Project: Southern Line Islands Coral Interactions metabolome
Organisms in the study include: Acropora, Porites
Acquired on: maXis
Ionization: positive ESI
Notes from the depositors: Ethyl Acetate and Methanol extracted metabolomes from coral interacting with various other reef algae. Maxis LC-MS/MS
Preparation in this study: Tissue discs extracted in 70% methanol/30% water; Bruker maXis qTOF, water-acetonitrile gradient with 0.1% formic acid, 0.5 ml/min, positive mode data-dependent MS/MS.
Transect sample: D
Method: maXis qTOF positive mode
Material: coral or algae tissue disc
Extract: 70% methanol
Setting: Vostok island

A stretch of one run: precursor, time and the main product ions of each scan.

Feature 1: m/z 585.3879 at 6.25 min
185.0956  24,
236.1527  21,
272.1444  25,
318.2338  20,
320.1811  30,
321.1972  22,
331.2525  26,
360.2099  22,
423.3065  100,
424.3069  39

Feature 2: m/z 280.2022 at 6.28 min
109.1035  20,
127.0370  19,
135.9205  19,
136.0807  19,
139.0595  20,
152.1005  19,
173.1210  20,
195.0891  68,
198.9360  23,
224.1268  100

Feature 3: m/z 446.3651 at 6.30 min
113.0597  9,
144.0990  10,
230.0990  7,
236.1473  100,
237.1514  11,
277.8808  6,
302.9133  7,
428.3338  17,
429.3347  13,
430.3472  8

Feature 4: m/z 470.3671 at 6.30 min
115.0365  13,
236.1468  100,
238.1787  14,
290.1401  13,
299.2559  19,
350.9544  14,
358.2920  13,
381.2560  29,
381.3146  13,
453.3370  15

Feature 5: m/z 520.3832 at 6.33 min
109.0974  11,
144.1001  13,
174.1388  8,
197.1212  8,
209.9748  8,
236.1485  100,
237.1527  21,
265.1083  8,
275.0880  8,
502.3483  23

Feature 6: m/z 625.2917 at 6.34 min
230.9965  14,
293.0535  17,
320.1790  14,
341.1844  11,
342.1780  12,
359.1681  11,
399.2491  100,
400.2545  37,
401.2610  12,
623.2535  13

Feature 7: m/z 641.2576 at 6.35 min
161.0949  73,
219.0232  66,
246.9677  68,
264.9672  100,
283.0237  70,
290.1416  75,
359.6711  66,
372.2126  82,
375.1328  86,
421.2534  64

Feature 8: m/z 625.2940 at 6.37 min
230.9857  48,
287.2029  44,
289.1321  42,
293.0571  100,
360.2644  43,
365.8507  47,
399.2532  92,
533.0135  43,
535.2813  48,
623.2341  43

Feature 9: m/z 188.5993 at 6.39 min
124.0048  32,
126.0501  34,
128.9673  32,
129.0631  60,
130.0546  34,
143.0811  33,
147.0728  100,
153.9781  32,
156.0801  67,
159.0703  32

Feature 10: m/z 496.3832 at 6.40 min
123.0779  19,
160.9965  13,
236.1498  100,
237.1523  19,
313.2703  34,
314.2774  24,
335.2621  14,
347.1740  14,
388.0016  13,
478.3569  29

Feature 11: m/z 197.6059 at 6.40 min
129.0633  48,
138.0706  42,
147.0739  70,
156.0790  97,
156.9654  32,
159.0753  31,
165.0846  100,
168.0772  44,
174.9738  27,
177.0840  45

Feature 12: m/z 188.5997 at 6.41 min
108.9625  31,
130.0499  36,
138.0688  39,
146.0604  34,
147.0677  38,
156.0782  100,
165.0833  36,
168.0833  66,
177.0854  34,
184.0577  31
